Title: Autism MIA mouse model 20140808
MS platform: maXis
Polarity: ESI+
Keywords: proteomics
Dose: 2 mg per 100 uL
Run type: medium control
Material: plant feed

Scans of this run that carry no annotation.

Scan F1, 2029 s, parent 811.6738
146.980  3091; 162.110  3147; 184.075  10000; 191.130  3035; 228.088  2754; 255.008  3540; 265.166  2810; 300.895  2810; 301.934  2810; 319.198  2866; 347.198  2922; 459.331  3203; 551.344  2754; 748.682  2754

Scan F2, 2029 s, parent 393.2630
120.010  2646; 150.029  2549; 163.076  2451; 166.213  2303; 193.959  2402; 275.080  2549; 319.138  2354; 341.297  2549; 341.330  2598; 356.120  2402; 374.733  2695; 379.344  2354; 391.299  2598; 393.260  10000

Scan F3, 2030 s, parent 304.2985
76.978  2260; 218.939  2993; 227.887  2260; 228.915  3108; 236.910  1808; 239.140  3164; 262.120  1864; 263.236  3052; 263.904  2034; 276.133  3503; 276.963  2260; 278.137  3052; 296.036  2317; 304.296  10000

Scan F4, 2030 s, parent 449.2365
125.130  3274; 163.155  2788; 187.058  2605; 273.976  2910; 291.027  2605; 383.163  2849; 401.167  4363; 401.202  2727; 405.163  8062; 419.181  10000; 421.906  3213; 424.181  4910; 426.092  2788; 431.028  2666

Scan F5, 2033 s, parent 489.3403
240.980  2617; 312.033  2659; 365.148  2954; 367.158  2489; 383.158  6162; 401.167  10000; 406.178  2742; 419.177  4641; 425.175  2954; 437.186  4346; 442.195  5825; 446.863  2827; 460.207  2573; 489.345  2489

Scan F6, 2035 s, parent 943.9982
204.050  3540; 332.916  3186; 341.301  4514; 419.226  4336; 450.291  4602; 480.345  3274; 561.297  4778; 616.291  4070; 685.428  3008; 781.355  5488; 821.647  3274; 884.083  3982; 941.676  3274; 943.994  10000

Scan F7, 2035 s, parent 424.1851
103.862  8750; 149.043  8569; 163.018  10000; 220.002  7856; 270.062  7856; 288.914  8037; 295.218  9106; 346.042  8037; 357.144  9287; 360.861  7500; 401.158  9106; 409.348  8394; 415.804  9463; 421.182  7681

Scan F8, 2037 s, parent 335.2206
136.081  2942; 149.136  3677; 169.035  3162; 202.782  2869; 205.020  2869; 206.128  10000; 207.145  3308; 238.117  3015; 247.129  2720; 255.039  4043; 273.861  3162; 317.154  4338; 318.232  4043; 333.198  3677

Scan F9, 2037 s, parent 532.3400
129.089  3013; 235.149  3525; 369.679  2949; 370.249  3589; 435.977  3013; 443.459  3782; 447.156  3206; 448.318  3525; 512.289  2820; 523.473  3013; 525.701  3076; 529.361  3333; 530.356  4167; 532.336  10000

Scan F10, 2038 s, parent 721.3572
145.028  2343; 180.100  2427; 277.162  2678; 283.018  8496; 298.178  2260; 347.120  2134; 371.158  2720; 439.340  2385; 461.321  2844; 462.332  2551; 491.967  2134; 687.941  2637; 707.394  2218; 721.351  10000

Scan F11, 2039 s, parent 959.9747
175.080  7628; 286.982  4502; 322.997  8879; 342.305  5501; 636.306  5125; 639.390  4626; 665.897  4875; 696.476  10000; 755.455  4875; 845.657  4751; 860.885  5000; 896.839  5501; 919.290  4875; 921.951  4626

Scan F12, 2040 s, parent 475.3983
137.058  5000; 139.114  4607; 184.080  5488; 236.146  4509; 369.138  5981; 387.155  10000; 408.198  5195; 410.157  5293; 426.863  4707; 428.177  6763; 451.147  6860; 460.217  4805; 469.163  5688; 472.177  5098

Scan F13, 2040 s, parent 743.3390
145.103  3901; 204.087  4714; 286.991  5122; 301.840  4958; 309.200  4146; 315.689  3901; 367.251  3984; 372.161  4473; 424.147  3821; 430.190  4714; 481.384  10000; 519.209  3740; 609.796  4714; 741.351  5039

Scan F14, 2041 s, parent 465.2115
191.141  4351; 303.834  3635; 332.086  3831; 365.145  5713; 401.166  8115; 411.487  3701; 414.013  3442; 415.467  4609; 419.175  10000; 420.174  4155; 422.989  4221; 438.184  5063; 442.191  8184; 460.196  4417

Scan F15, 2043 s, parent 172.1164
103.052  2478; 118.938  2734; 120.938  2563; 131.061  3247; 138.954  10000; 148.978  2393; 152.947  4529; 155.102  3503; 156.963  2393; 158.094  4272; 159.098  3333

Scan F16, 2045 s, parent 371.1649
181.057  932; 193.129  932; 213.078  1049; 220.962  912; 257.858  1010; 288.008  1165; 322.143  1068; 350.240  1088; 359.294  1185; 360.283  1010; 369.278  1010; 369.351  2563; 369.381  912; 371.163  10000

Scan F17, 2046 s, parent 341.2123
100.076  4375; 126.137  4910; 262.881  3840; 271.086  2856; 280.913  3660; 282.101  2769; 288.923  4106; 296.875  2678; 316.899  4465; 322.076  3303; 323.155  5356; 329.095  3035; 339.261  3394; 341.207  10000

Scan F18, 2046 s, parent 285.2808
103.075  2739; 114.027  2142; 135.111  2262; 137.139  3511; 154.135  3928; 173.153  2262; 217.074  2322; 229.140  3333; 239.251  3750; 243.128  2142; 253.175  2976; 270.112  2262; 270.916  2500; 285.277  10000

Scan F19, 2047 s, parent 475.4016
136.935  4153; 137.059  4492; 254.995  4407; 338.909  5171; 344.051  4238; 369.144  8223; 387.152  6357; 405.166  5337; 410.164  5337; 420.025  4153; 424.025  4153; 462.413  5083; 465.811  5000; 469.154  10000

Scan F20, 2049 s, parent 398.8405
95.084  6890; 109.101  7295; 252.164  6353; 254.957  7163; 289.160  6079; 303.148  6890; 317.017  9053; 330.667  6758; 350.895  6758; 357.147  10000; 359.872  6353; 380.116  7705; 391.228  6621; 397.333  6758

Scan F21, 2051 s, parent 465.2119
135.120  3777; 328.248  4075; 365.148  5039; 383.154  8223; 401.170  5112; 402.169  3777; 406.191  3926; 419.174  10000; 420.181  6592; 424.127  4888; 424.179  5630; 438.178  3704; 442.195  7925; 461.202  4814

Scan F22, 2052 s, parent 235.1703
100.072  1960; 179.108  2354; 185.846  2206; 187.025  2255; 193.895  343; 197.124  2991; 198.125  1274; 200.103  2157; 205.006  1715; 222.941  1912; 233.177  539; 235.168  10000

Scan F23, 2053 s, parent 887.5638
119.082  2659; 133.107  3191; 189.169  2659; 246.236  2500; 284.015  4148; 342.301  2554; 471.235  3086; 599.248  2712; 625.521  2554; 627.530  10000; 628.526  4946; 806.840  2874; 822.280  2554; 868.593  2607

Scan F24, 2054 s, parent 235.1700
179.106  4688; 194.133  3938; 195.160  3438; 198.915  2375; 200.943  3062; 208.053  2375; 212.145  3501; 212.225  3250; 215.013  1750; 219.127  2125; 221.142  1562; 226.957  1375; 233.068  2063; 235.169  10000

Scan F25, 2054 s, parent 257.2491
133.899  4912; 147.864  3772; 149.102  4211; 167.057  4385; 167.137  4124; 167.181  4036; 194.125  4561; 198.920  5791; 216.937  4211; 226.155  5439; 234.941  10000; 235.946  3596; 236.093  4299; 239.045  4385

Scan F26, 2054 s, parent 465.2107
82.034  2737; 137.056  2537; 285.277  2588; 366.131  2686; 385.165  3481; 417.377  5820; 419.172  5571; 421.171  3582; 437.184  3333; 437.506  2786; 438.097  3035; 440.148  2737; 442.193  10000; 462.434  2786

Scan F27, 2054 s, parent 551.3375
155.065  2389; 194.136  2556; 215.886  3279; 227.091  2556; 237.013  2444; 255.077  2333; 275.981  2778; 298.993  2389; 313.266  2444; 476.326  2612; 488.804  3167; 536.113  3333; 537.002  2778; 551.331  10000

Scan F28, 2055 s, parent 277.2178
99.078  5977; 107.083  5220; 128.063  5327; 131.086  6196; 134.939  5869; 135.114  5654; 149.129  5654; 160.080  5220; 171.113  6089; 171.972  5327; 178.172  5107; 185.158  6846; 225.888  5542; 277.215  10000

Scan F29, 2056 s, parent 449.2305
151.098  4099; 197.065  3770; 214.013  4343; 269.993  4099; 295.057  3936; 365.152  4263; 388.204  3606; 401.167  6558; 412.836  4099; 419.179  10000; 420.179  6641; 426.839  4099; 427.221  3936; 436.828  4343

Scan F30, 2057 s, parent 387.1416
136.927  9849; 236.151  7163; 238.964  5820; 284.860  6270; 292.089  8359; 298.082  5820; 300.004  7759; 317.991  6270; 331.039  7759; 335.006  6719; 336.209  5820; 340.841  5820; 349.181  10000; 369.149  7017
